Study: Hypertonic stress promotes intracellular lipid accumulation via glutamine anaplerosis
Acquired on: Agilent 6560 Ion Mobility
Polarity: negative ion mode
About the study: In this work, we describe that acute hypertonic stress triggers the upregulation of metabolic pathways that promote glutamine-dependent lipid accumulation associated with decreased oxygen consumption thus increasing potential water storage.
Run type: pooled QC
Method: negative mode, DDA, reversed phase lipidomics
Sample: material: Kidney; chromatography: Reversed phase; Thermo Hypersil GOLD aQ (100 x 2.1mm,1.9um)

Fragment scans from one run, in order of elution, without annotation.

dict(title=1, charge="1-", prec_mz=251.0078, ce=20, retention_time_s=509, data=[(121.095, 54), (124.932, 70), (126.007, 49), (140.991, 388), (154.145, 54), (157.919, 216), (161.969, 49), (162.998, 999), (167.799, 243), (190.156, 59), (191.212, 118), (192.980, 44), (198.075, 76), (224.143, 44), (227.120, 51), (230.982, 263), (247.099, 51), (248.266, 92)])

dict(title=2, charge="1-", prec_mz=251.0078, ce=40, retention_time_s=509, data=[(105.867, 47), (108.988, 494), (111.074, 48), (114.980, 59), (139.170, 47), (140.997, 999), (149.931, 39), (153.193, 74), (154.007, 51), (174.870, 52), (177.224, 67), (179.144, 51), (181.933, 55), (195.231, 250), (224.201, 48), (225.050, 67), (232.920, 43), (246.844, 43)])

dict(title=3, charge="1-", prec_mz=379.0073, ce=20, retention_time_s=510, data=[(164.844, 235), (190.990, 999), (191.032, 725), (193.047, 406), (212.038, 222), (233.058, 102), (236.998, 396), (243.004, 238), (254.990, 517), (266.980, 415), (268.990, 283), (271.000, 150), (278.990, 456), (298.996, 759), (300.167, 111), (310.968, 389), (342.930, 98), (365.927, 450)])

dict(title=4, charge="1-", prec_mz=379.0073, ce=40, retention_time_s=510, data=[(113.061, 774), (113.075, 189), (118.995, 375), (137.005, 680), (140.997, 620), (167.011, 999), (187.002, 783), (202.989, 349), (204.144, 71), (214.990, 347), (216.972, 227), (234.983, 419), (279.321, 66), (331.913, 62), (333.759, 62), (346.740, 88), (352.675, 74), (355.702, 72)])

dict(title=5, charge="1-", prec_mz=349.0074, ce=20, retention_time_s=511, data=[(112.983, 121), (157.861, 303), (202.990, 548), (205.003, 439), (211.987, 73), (232.984, 543), (244.151, 54), (244.985, 151), (257.716, 74), (268.978, 339), (269.297, 62), (281.005, 388), (281.250, 429), (282.976, 109), (288.994, 999), (301.219, 236), (310.368, 175), (329.025, 277)])

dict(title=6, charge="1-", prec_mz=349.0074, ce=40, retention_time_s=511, data=[(142.991, 999), (165.877, 48), (171.114, 73), (177.010, 797), (192.213, 235), (207.897, 130), (220.782, 51), (222.998, 466), (225.179, 260), (232.295, 53), (265.334, 81), (266.780, 66), (267.832, 143), (277.743, 99), (304.040, 129), (315.995, 48), (340.212, 67), (344.115, 57)])

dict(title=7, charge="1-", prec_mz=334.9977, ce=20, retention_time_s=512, data=[(107.011, 445), (120.989, 553), (151.000, 528), (178.992, 567), (179.033, 96), (202.088, 61), (210.961, 71), (210.998, 253), (216.989, 117), (218.871, 71), (220.985, 380), (243.171, 144), (251.008, 331), (254.195, 75), (255.006, 999), (263.729, 87), (265.843, 308), (284.846, 126)])

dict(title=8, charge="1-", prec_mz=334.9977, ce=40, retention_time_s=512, data=[(116.993, 999), (160.173, 131), (178.990, 595), (182.985, 499), (200.997, 121), (211.896, 100), (218.772, 188), (222.221, 315), (234.866, 65), (243.122, 69), (255.972, 99), (275.147, 65), (281.714, 149), (282.976, 169), (287.114, 165), (315.769, 133), (326.970, 370), (327.280, 82)])

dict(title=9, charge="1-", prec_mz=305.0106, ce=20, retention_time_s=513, data=[(105.017, 52), (120.961, 53), (140.994, 744), (154.991, 571), (161.006, 821), (168.988, 396), (178.990, 49), (192.991, 276), (202.221, 64), (215.908, 116), (216.987, 86), (229.948, 60), (237.066, 52), (240.987, 549), (273.915, 56), (277.217, 55), (284.995, 999), (285.040, 66)])

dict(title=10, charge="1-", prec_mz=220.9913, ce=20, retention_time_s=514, data=[(100.078, 153), (104.957, 286), (107.928, 229), (112.021, 248), (115.118, 325), (115.918, 248), (128.009, 192), (130.837, 210), (134.070, 153), (143.027, 210), (150.055, 134), (153.059, 172), (156.063, 257), (163.201, 172), (182.999, 156), (191.015, 192), (202.142, 306), (205.128, 999)])

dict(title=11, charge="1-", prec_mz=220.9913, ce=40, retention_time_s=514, data=[(102.997, 698), (105.878, 125), (108.090, 999), (108.111, 65), (108.897, 62), (110.865, 45), (113.850, 53), (127.899, 53), (129.164, 49), (132.929, 38), (142.076, 67), (152.892, 63), (167.057, 58), (181.034, 178), (190.770, 96), (192.165, 96), (215.061, 110), (218.172, 130)])

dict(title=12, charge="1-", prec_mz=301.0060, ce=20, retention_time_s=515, data=[(100.864, 69), (104.129, 228), (130.901, 93), (143.032, 867), (144.990, 421), (147.015, 440), (153.955, 73), (180.067, 171), (195.208, 68), (201.826, 93), (202.197, 137), (232.979, 623), (241.239, 78), (250.176, 118), (252.994, 137), (260.976, 999), (281.272, 206), (281.294, 75)])

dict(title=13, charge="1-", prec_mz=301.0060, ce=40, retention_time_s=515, data=[(104.061, 55), (107.974, 116), (124.036, 55), (128.991, 999), (142.072, 302), (144.987, 660), (151.883, 95), (167.821, 67), (176.992, 375), (177.084, 133), (190.849, 532), (194.810, 86), (203.221, 55), (209.033, 60), (221.031, 155), (224.232, 125), (240.074, 135), (267.724, 75)])

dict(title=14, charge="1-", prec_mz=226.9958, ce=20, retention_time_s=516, data=[(116.995, 999), (117.036, 34), (118.856, 59), (123.831, 67), (137.852, 31), (155.842, 41), (163.094, 39), (163.179, 42), (166.996, 519), (177.070, 39), (200.913, 42), (201.806, 48), (209.252, 31), (211.143, 36), (217.023, 31)])

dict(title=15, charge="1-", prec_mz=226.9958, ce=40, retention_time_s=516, data=[(107.022, 65), (113.143, 544), (114.022, 191), (128.872, 60), (139.104, 89), (140.922, 47), (140.994, 999), (141.020, 43), (152.149, 326), (157.012, 47), (167.790, 36), (178.819, 48), (190.909, 89), (192.130, 37), (195.191, 87), (198.031, 65), (198.932, 48), (222.160, 36)])

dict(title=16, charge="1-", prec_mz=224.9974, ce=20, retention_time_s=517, data=[(100.109, 142), (121.858, 570), (127.094, 704), (129.085, 244), (134.082, 149), (142.076, 163), (154.819, 143), (167.101, 163), (177.074, 240), (184.040, 191), (184.862, 244), (188.185, 183), (189.897, 244), (191.996, 224), (202.043, 203), (203.226, 999), (204.988, 605), (205.017, 363)])

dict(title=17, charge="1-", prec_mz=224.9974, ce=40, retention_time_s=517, data=[(117.010, 999), (124.055, 57), (133.178, 51), (139.983, 58), (141.071, 53), (150.042, 102), (154.162, 51), (155.869, 96), (156.072, 64), (165.872, 62), (166.217, 120), (172.922, 57), (174.797, 119), (175.860, 51), (189.050, 63), (190.044, 49), (194.107, 68), (222.782, 110)])

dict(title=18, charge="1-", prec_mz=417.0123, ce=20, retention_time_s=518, data=[(124.917, 206), (127.038, 372), (143.059, 486), (145.007, 378), (199.989, 482), (274.999, 554), (291.015, 502), (295.848, 144), (299.132, 246), (313.032, 217), (317.020, 642), (336.987, 439), (356.971, 540), (371.204, 555), (376.997, 999), (385.134, 150), (397.004, 517), (397.035, 591)])

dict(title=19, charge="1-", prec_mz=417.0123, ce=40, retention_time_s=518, data=[(116.053, 127), (116.987, 210), (120.156, 71), (125.001, 661), (171.171, 71), (175.087, 120), (177.889, 70), (178.990, 583), (181.992, 955), (200.993, 916), (216.991, 500), (239.003, 53), (240.904, 71), (240.991, 526), (252.988, 999), (267.008, 85), (269.291, 311), (270.016, 53)])

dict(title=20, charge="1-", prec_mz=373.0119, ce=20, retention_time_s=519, data=[(108.988, 294), (152.995, 54), (166.996, 162), (203.009, 225), (216.988, 110), (220.980, 97), (228.987, 278), (240.995, 190), (248.996, 999), (265.007, 188), (271.314, 43), (289.022, 119), (292.996, 65), (301.126, 104), (326.394, 47), (352.957, 54), (362.355, 168)])

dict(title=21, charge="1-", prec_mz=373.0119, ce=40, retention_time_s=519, data=[(109.064, 828), (131.901, 124), (144.147, 58), (153.090, 425), (164.078, 55), (167.115, 58), (180.922, 72), (210.981, 745), (221.750, 91), (224.998, 85), (226.993, 999), (228.987, 266), (243.035, 84), (264.791, 162), (264.992, 553), (266.020, 63), (341.730, 104), (371.146, 157)])

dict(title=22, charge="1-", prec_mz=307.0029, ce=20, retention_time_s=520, data=[(129.120, 209), (145.826, 96), (147.147, 158), (152.995, 999), (158.984, 590), (169.995, 121), (188.166, 93), (197.190, 93), (212.976, 529), (217.115, 165), (243.919, 124), (248.206, 96), (256.028, 150), (266.986, 798), (267.059, 96), (267.758, 96), (291.259, 97), (296.966, 246)])

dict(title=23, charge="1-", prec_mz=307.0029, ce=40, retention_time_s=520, data=[(108.050, 52), (108.988, 258), (116.993, 999), (117.015, 98), (126.998, 497), (138.089, 63), (143.011, 207), (143.176, 52), (152.995, 156), (181.235, 59), (198.917, 74), (210.194, 49), (218.988, 711), (219.246, 48), (233.209, 422), (233.239, 70), (284.030, 70), (289.062, 52)])

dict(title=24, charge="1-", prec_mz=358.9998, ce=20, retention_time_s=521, data=[(115.074, 271), (121.023, 83), (155.187, 309), (157.160, 91), (176.993, 999), (205.836, 107), (208.982, 641), (211.005, 475), (215.011, 874), (226.997, 748), (233.007, 840), (238.007, 956), (238.041, 98), (254.986, 694), (258.074, 86), (261.222, 121), (266.985, 131), (335.290, 377)])

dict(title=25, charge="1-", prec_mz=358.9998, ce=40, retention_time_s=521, data=[(109.966, 62), (110.015, 347), (112.153, 52), (130.989, 999), (140.993, 669), (146.986, 489), (153.960, 220), (170.987, 571), (193.913, 48), (204.910, 93), (249.215, 77), (257.811, 61), (283.140, 64), (304.695, 48), (314.666, 165), (335.763, 66), (346.875, 69), (351.670, 105)])

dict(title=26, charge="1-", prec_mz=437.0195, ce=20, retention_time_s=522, data=[(100.019, 560), (201.046, 72), (223.001, 295), (242.986, 511), (249.013, 259), (252.990, 999), (257.000, 225), (259.000, 270), (270.999, 122), (272.999, 400), (277.992, 334), (289.009, 250), (293.116, 447), (312.988, 192), (328.990, 270), (380.988, 146), (393.301, 220), (420.702, 101)])

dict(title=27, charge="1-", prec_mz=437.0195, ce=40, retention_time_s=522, data=[(116.844, 90), (137.004, 168), (140.993, 171), (174.972, 50), (174.995, 296), (197.119, 217), (206.981, 292), (251.074, 223), (252.991, 999), (269.079, 348), (272.992, 248), (302.865, 76), (308.984, 302), (326.980, 554), (328.987, 536), (352.981, 87), (368.974, 456), (400.116, 74)])

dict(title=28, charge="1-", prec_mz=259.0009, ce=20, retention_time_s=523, data=[(103.088, 77), (109.046, 91), (110.138, 91), (116.090, 148), (146.827, 91), (147.000, 71), (152.993, 678), (153.016, 121), (190.112, 77), (191.245, 84), (209.927, 99), (218.991, 999), (225.280, 126), (232.002, 658), (232.926, 253), (237.120, 78), (244.278, 140), (251.955, 91)])

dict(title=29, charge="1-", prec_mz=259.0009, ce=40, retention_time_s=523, data=[(100.054, 35), (113.872, 75), (119.019, 31), (123.004, 481), (140.993, 199), (141.927, 35), (158.851, 35), (173.215, 91), (174.944, 44), (178.996, 999), (183.875, 69), (186.834, 35), (238.987, 44), (247.199, 51), (249.967, 126), (252.828, 38)])

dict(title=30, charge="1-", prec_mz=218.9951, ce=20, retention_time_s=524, data=[(141.836, 48), (142.865, 62), (142.989, 999), (143.814, 48), (146.924, 62), (153.817, 62), (155.868, 82), (166.864, 426), (176.904, 41), (178.127, 55), (178.991, 760), (182.122, 44), (186.800, 130), (198.981, 897), (199.010, 100), (199.241, 65), (200.185, 82), (216.951, 82)])

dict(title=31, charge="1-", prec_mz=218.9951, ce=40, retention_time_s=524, data=[(102.099, 104), (125.957, 44), (131.857, 104), (147.076, 51), (149.906, 426), (156.881, 51), (166.935, 104), (168.200, 74), (169.163, 286), (178.991, 706), (181.123, 999), (181.151, 90), (188.777, 83), (190.783, 47), (193.824, 54), (196.181, 44), (208.027, 45), (208.835, 103)])

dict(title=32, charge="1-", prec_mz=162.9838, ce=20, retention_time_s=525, data=[(101.993, 182), (102.061, 261), (106.110, 179), (106.860, 99), (106.954, 99), (110.116, 199), (114.065, 100), (121.065, 999), (135.883, 141), (136.042, 112), (137.114, 385), (144.135, 226), (146.967, 322), (153.004, 180), (153.925, 119), (155.851, 179), (156.959, 119), (161.173, 159)])

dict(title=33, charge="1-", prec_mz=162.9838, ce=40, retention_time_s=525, data=[(102.929, 148), (103.049, 170), (118.107, 190), (121.003, 317), (130.086, 380), (131.107, 211), (133.925, 275), (139.182, 999), (140.049, 109), (141.820, 529), (141.906, 106), (144.937, 478), (153.039, 249), (158.090, 148), (158.120, 106), (161.001, 106)])

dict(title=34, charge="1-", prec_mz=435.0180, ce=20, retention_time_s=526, data=[(128.994, 542), (135.080, 796), (187.133, 304), (262.995, 825), (268.978, 269), (271.000, 874), (282.987, 430), (290.986, 762), (296.002, 683), (298.038, 498), (306.977, 999), (318.996, 949), (319.246, 266), (349.003, 797), (371.367, 688), (394.968, 659), (414.953, 284), (415.017, 296)])

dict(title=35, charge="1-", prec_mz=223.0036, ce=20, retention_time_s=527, data=[(116.994, 939), (119.013, 805), (125.921, 87), (127.001, 999), (138.838, 54), (151.810, 147), (151.875, 68), (153.865, 60), (155.010, 679), (156.987, 789), (158.146, 72), (171.116, 92), (172.070, 203), (182.792, 58), (182.987, 981), (188.897, 96), (191.173, 67), (213.260, 68)])

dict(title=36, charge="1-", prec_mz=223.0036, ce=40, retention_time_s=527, data=[(100.137, 38), (101.054, 41), (116.994, 999), (120.076, 57), (122.165, 59), (124.152, 31), (135.993, 53), (138.891, 36), (142.885, 52), (161.023, 36), (184.125, 108), (184.215, 36), (186.943, 31), (191.046, 70), (207.221, 41), (210.118, 72), (220.943, 62), (221.021, 46)])

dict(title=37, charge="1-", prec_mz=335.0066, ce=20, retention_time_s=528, data=[(103.035, 74), (126.050, 112), (133.845, 86), (147.869, 86), (153.998, 74), (156.099, 155), (179.196, 80), (184.843, 94), (211.011, 999), (218.927, 142), (223.878, 80), (229.737, 99), (231.268, 119), (254.251, 93), (256.022, 75), (275.025, 454), (290.056, 123), (330.844, 94)])

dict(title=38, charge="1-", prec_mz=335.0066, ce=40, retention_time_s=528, data=[(104.960, 400), (123.838, 381), (157.134, 368), (162.868, 332), (176.146, 306), (215.137, 365), (218.074, 413), (229.131, 306), (233.839, 353), (238.992, 999), (272.708, 337), (279.885, 283), (289.145, 596), (297.109, 353), (315.661, 284), (315.964, 306), (321.355, 331), (326.325, 708)])

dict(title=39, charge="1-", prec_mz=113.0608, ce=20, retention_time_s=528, data=[(100.475, 574), (103.742, 432), (106.656, 999), (106.948, 500), (107.101, 572), (107.545, 361), (110.389, 357), (110.517, 357), (110.635, 970)])

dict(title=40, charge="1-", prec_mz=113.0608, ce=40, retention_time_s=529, data=[(103.841, 999), (105.642, 235), (107.746, 382), (111.162, 147), (111.257, 235)])

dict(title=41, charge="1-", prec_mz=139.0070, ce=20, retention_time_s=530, data=[(100.012, 139), (101.117, 143), (104.051, 394), (106.028, 999), (115.059, 222)])

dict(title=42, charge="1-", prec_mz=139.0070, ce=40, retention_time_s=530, data=[(100.960, 546), (102.951, 654), (118.856, 546), (123.997, 636), (129.908, 636), (130.070, 999), (130.881, 546)])

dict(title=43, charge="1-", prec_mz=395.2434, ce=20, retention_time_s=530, data=[(132.903, 134), (160.049, 558), (162.825, 215), (218.273, 140), (227.923, 166), (232.032, 413), (242.984, 999), (258.997, 405), (260.994, 604), (278.990, 299), (315.156, 149), (328.005, 441), (334.981, 785), (338.028, 140), (353.270, 222), (367.012, 614), (377.025, 632), (377.335, 313)])

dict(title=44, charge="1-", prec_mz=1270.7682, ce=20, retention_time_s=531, data=[(395.245, 999), (396.213, 86), (396.245, 395), (434.985, 57), (558.099, 57), (639.408, 49), (685.004, 50), (739.041, 91), (762.903, 99), (863.037, 44), (1006.588, 63), (1041.050, 50), (1087.045, 111), (1130.963, 53), (1160.051, 59), (1193.005, 48), (1230.144, 101), (1231.083, 57)])

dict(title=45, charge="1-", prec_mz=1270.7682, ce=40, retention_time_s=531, data=[(160.997, 42), (222.158, 84), (395.243, 999), (396.249, 436), (397.007, 42), (414.998, 45), (449.256, 186), (504.263, 40), (557.253, 97), (561.010, 42), (734.989, 67), (738.018, 37), (776.332, 49), (780.447, 57), (879.015, 35), (942.965, 80), (1127.102, 43), (1226.830, 34)])

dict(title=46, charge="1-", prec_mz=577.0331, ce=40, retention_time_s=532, data=[(112.047, 508), (140.035, 547), (162.997, 726), (164.998, 684), (174.952, 543), (179.012, 814), (204.990, 649), (229.147, 658), (243.811, 770), (276.980, 542), (288.991, 787), (307.029, 773), (312.990, 562), (332.995, 661), (363.007, 607), (369.021, 536), (373.009, 999), (460.290, 796)])

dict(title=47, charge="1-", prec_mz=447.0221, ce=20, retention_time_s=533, data=[(108.992, 555), (113.059, 959), (138.098, 637), (145.051, 858), (174.958, 446), (253.009, 562), (259.001, 505), (274.992, 875), (301.006, 999), (329.277, 492), (335.006, 546), (343.039, 685), (347.018, 511), (363.025, 423), (366.980, 625), (369.192, 566), (373.153, 558), (429.303, 635)])

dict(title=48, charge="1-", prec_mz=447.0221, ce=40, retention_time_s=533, data=[(116.995, 383), (135.063, 673), (143.011, 551), (145.054, 429), (167.012, 740), (167.070, 670), (168.002, 909), (188.996, 652), (214.988, 881), (215.028, 687), (252.981, 973), (267.992, 397), (284.986, 654), (302.978, 546), (318.976, 631), (326.957, 602), (362.982, 374), (417.243, 999)])

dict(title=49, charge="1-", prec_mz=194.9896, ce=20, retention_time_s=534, data=[(107.923, 74), (109.140, 127), (115.974, 83), (117.862, 93), (130.861, 64), (131.060, 85), (131.111, 63), (135.924, 55), (135.959, 137), (154.993, 999), (156.977, 56), (167.052, 160), (168.123, 63), (169.965, 52), (173.787, 89), (177.107, 48), (181.837, 48), (187.196, 93)])

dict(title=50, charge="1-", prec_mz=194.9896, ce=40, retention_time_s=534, data=[(122.077, 500), (146.928, 307), (148.119, 517), (149.100, 413), (150.191, 310), (161.796, 490), (165.054, 367), (168.868, 553), (169.044, 999), (173.943, 429), (177.811, 306), (178.851, 307), (182.853, 430), (191.080, 306)])

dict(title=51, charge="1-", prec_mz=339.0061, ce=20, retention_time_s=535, data=[(113.105, 64), (128.007, 531), (139.071, 651), (153.013, 794), (157.173, 82), (184.984, 999), (185.025, 77), (186.007, 261), (196.823, 60), (212.241, 57), (214.995, 671), (230.999, 304), (237.793, 95), (248.990, 322), (252.994, 74), (261.003, 128), (278.982, 263), (298.987, 192)])

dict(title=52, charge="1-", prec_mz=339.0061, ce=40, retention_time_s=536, data=[(108.093, 119), (115.070, 68), (128.951, 172), (135.163, 75), (162.998, 430), (166.213, 56), (168.945, 113), (183.013, 999), (194.805, 60), (206.985, 71), (212.997, 439), (228.990, 264), (241.120, 143), (252.270, 60), (256.952, 64), (295.296, 53), (299.023, 68), (303.005, 95)])

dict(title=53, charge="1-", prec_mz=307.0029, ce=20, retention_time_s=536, data=[(128.995, 999), (144.854, 58), (147.958, 66), (151.070, 43), (153.942, 58), (154.141, 66), (155.855, 43), (164.046, 43), (165.018, 43), (174.892, 280), (176.999, 338), (184.177, 58), (191.024, 58), (215.193, 50), (237.795, 77), (242.989, 338), (273.949, 70), (280.124, 58)])

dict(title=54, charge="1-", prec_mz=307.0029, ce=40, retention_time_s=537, data=[(116.993, 588), (127.042, 56), (127.110, 66), (132.989, 999), (133.021, 66), (152.995, 248), (160.892, 275), (176.989, 983), (181.003, 925), (184.838, 81), (190.991, 937), (194.030, 56), (212.175, 116), (218.177, 76), (237.929, 91), (239.885, 101), (288.146, 61), (288.925, 84)])

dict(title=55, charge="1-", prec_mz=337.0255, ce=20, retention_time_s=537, data=[(104.022, 63), (111.863, 55), (116.992, 999), (117.050, 55), (124.117, 94), (147.118, 66), (152.996, 523), (178.187, 57), (183.197, 340), (191.236, 102), (196.942, 321), (203.006, 75), (232.982, 402), (256.992, 913), (258.009, 761), (267.781, 79), (290.990, 198), (328.250, 74)])

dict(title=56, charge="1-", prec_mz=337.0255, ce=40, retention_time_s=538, data=[(113.965, 80), (116.996, 999), (126.015, 84), (129.050, 132), (152.993, 607), (173.001, 970), (181.021, 919), (189.014, 246), (200.995, 800), (208.976, 96), (216.984, 684), (231.046, 208), (240.981, 458), (272.909, 102), (287.757, 358), (292.104, 96), (324.851, 168), (329.214, 80)])

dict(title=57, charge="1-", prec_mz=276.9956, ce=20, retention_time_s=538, data=[(118.141, 60), (126.973, 78), (144.989, 772), (145.013, 72), (149.002, 918), (160.811, 66), (160.985, 882), (168.132, 66), (169.193, 117), (171.096, 750), (177.876, 60), (177.960, 90), (198.125, 65), (202.830, 84), (216.987, 999), (218.118, 311), (253.165, 78), (254.312, 95)])

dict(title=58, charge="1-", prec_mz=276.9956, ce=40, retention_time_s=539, data=[(100.095, 404), (115.978, 225), (129.026, 176), (134.178, 353), (135.009, 196), (168.927, 509), (173.055, 176), (179.885, 999), (203.187, 572), (214.251, 215), (217.982, 196), (228.264, 197), (243.963, 235), (247.183, 235), (250.975, 185), (255.728, 235), (261.756, 198), (269.205, 196)])

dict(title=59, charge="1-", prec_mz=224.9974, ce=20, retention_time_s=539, data=[(109.046, 55), (115.854, 57), (116.995, 457), (117.861, 96), (121.942, 55), (122.977, 96), (128.996, 574), (162.997, 999), (163.192, 68), (166.042, 89), (184.984, 379), (191.958, 89), (196.235, 75), (199.089, 75), (210.204, 124), (212.088, 55), (212.762, 96), (213.911, 69)])

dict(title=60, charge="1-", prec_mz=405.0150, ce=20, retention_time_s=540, data=[(148.007, 379), (211.028, 603), (231.001, 364), (240.986, 885), (245.101, 811), (248.966, 495), (254.989, 394), (260.993, 604), (281.002, 872), (284.980, 370), (300.998, 384), (301.209, 310), (302.986, 764), (304.981, 396), (315.006, 561), (326.357, 449), (344.980, 574), (356.977, 999)])

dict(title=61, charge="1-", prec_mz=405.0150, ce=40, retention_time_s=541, data=[(116.995, 125), (126.094, 180), (178.991, 207), (187.047, 78), (192.991, 631), (198.981, 904), (212.998, 812), (236.997, 365), (240.984, 999), (244.997, 439), (250.995, 651), (280.981, 908), (294.168, 57), (322.081, 54), (328.972, 495), (329.694, 71), (332.192, 71), (391.367, 57)])

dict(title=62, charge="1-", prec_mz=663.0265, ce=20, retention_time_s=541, data=[(112.987, 999), (113.057, 206), (185.026, 331), (278.998, 331), (334.980, 205), (370.998, 198), (372.031, 333), (377.012, 283), (403.316, 374), (412.981, 325), (414.982, 425), (419.197, 342), (445.988, 330), (496.983, 248), (538.019, 322), (579.024, 261), (587.080, 275), (599.416, 216)])

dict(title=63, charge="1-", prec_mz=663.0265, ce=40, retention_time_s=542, data=[(111.041, 695), (147.008, 391), (151.001, 555), (228.985, 977), (238.060, 999), (246.141, 476), (255.004, 464), (287.001, 410), (296.994, 388), (358.972, 384), (375.042, 492), (378.004, 470), (389.988, 444), (395.014, 441), (396.984, 563), (447.002, 488), (470.978, 394), (483.767, 422)])

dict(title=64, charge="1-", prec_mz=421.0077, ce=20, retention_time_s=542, data=[(144.992, 251), (209.022, 330), (220.988, 147), (263.949, 104), (266.986, 999), (267.195, 117), (282.995, 455), (289.044, 310), (296.978, 315), (297.021, 540), (312.988, 509), (316.986, 283), (321.015, 138), (332.997, 371), (349.238, 199), (361.142, 106), (382.995, 263), (400.994, 334)])

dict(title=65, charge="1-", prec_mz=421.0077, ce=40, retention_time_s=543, data=[(113.046, 64), (122.034, 123), (149.064, 80), (158.986, 969), (164.015, 426), (175.851, 72), (226.984, 999), (247.938, 60), (248.995, 335), (256.995, 365), (263.977, 60), (266.986, 396), (270.990, 350), (286.331, 151), (304.806, 56), (310.978, 498), (324.300, 69), (374.805, 80)])

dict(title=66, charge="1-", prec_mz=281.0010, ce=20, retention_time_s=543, data=[(129.011, 999), (152.840, 57), (156.942, 43), (172.982, 270), (173.000, 39), (173.952, 39), (180.993, 134), (184.998, 973), (190.103, 53), (193.002, 805), (195.952, 42), (196.999, 537), (232.996, 49), (239.729, 42), (240.986, 534), (242.163, 45), (242.260, 88), (245.094, 42)])

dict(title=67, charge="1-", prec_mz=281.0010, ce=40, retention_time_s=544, data=[(101.930, 77), (107.134, 116), (116.996, 999), (128.995, 932), (129.963, 130), (132.065, 58), (143.926, 91), (155.946, 77), (156.885, 129), (157.913, 920), (162.010, 369), (183.173, 104), (216.890, 71), (231.765, 130), (254.262, 65), (256.262, 65), (269.171, 403), (270.284, 103)])

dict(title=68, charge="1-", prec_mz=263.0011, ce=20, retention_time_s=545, data=[(106.990, 76), (108.988, 686), (118.986, 659), (135.078, 397), (135.960, 41), (166.899, 41), (166.989, 642), (174.783, 37), (182.858, 47), (193.225, 35), (194.987, 514), (199.246, 44), (207.882, 41), (222.999, 596), (231.099, 51), (233.988, 103), (243.003, 999), (243.046, 47)])

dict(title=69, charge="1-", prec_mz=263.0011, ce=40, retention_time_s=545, data=[(106.939, 117), (109.911, 109), (116.995, 996), (134.993, 70), (136.817, 68), (148.051, 81), (151.141, 87), (153.873, 54), (156.881, 423), (156.990, 999), (157.016, 122), (165.881, 81), (167.848, 61), (174.121, 48), (186.240, 82), (191.794, 82), (191.900, 68), (238.090, 68)])

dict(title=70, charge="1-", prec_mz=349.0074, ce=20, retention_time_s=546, data=[(109.065, 999), (111.088, 958), (132.991, 486), (142.989, 406), (160.177, 178), (162.013, 959), (164.193, 154), (164.997, 787), (169.090, 702), (179.019, 143), (222.983, 338), (241.015, 210), (268.989, 484), (304.793, 151), (309.038, 127), (328.988, 726), (329.710, 118), (337.920, 83)])

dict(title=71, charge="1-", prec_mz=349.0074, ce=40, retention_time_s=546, data=[(124.975, 67), (130.042, 480), (140.995, 803), (160.798, 47), (164.995, 999), (170.989, 98), (173.179, 454), (178.994, 332), (184.997, 739), (185.055, 59), (198.859, 68), (204.980, 340), (210.260, 77), (221.155, 52), (225.167, 50), (273.754, 102), (301.002, 243), (322.362, 65)])

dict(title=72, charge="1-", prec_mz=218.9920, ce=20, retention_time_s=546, data=[(103.899, 73), (105.089, 55), (106.954, 110), (110.094, 73), (111.870, 123), (112.135, 201), (112.880, 122), (117.017, 129), (132.990, 956), (148.043, 55), (173.815, 98), (178.099, 134), (178.131, 56), (178.990, 999), (179.992, 67), (198.978, 276), (216.112, 85), (216.921, 55)])

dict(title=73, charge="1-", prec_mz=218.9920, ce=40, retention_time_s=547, data=[(104.993, 999), (115.115, 31), (125.890, 50), (130.833, 82), (137.913, 50), (137.991, 30), (138.158, 34), (145.067, 50), (154.819, 94), (157.046, 38), (163.094, 38), (169.103, 30), (184.204, 34), (187.871, 42), (194.960, 55), (204.114, 42), (206.141, 113), (212.904, 38)])

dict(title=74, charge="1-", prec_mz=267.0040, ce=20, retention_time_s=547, data=[(113.898, 66), (114.043, 62), (116.976, 52), (118.024, 100), (137.143, 85), (141.038, 57), (148.907, 57), (167.088, 57), (176.997, 867), (178.989, 709), (198.795, 53), (200.861, 57), (202.989, 927), (203.047, 61), (235.259, 113), (245.039, 54), (255.857, 999), (255.889, 239)])
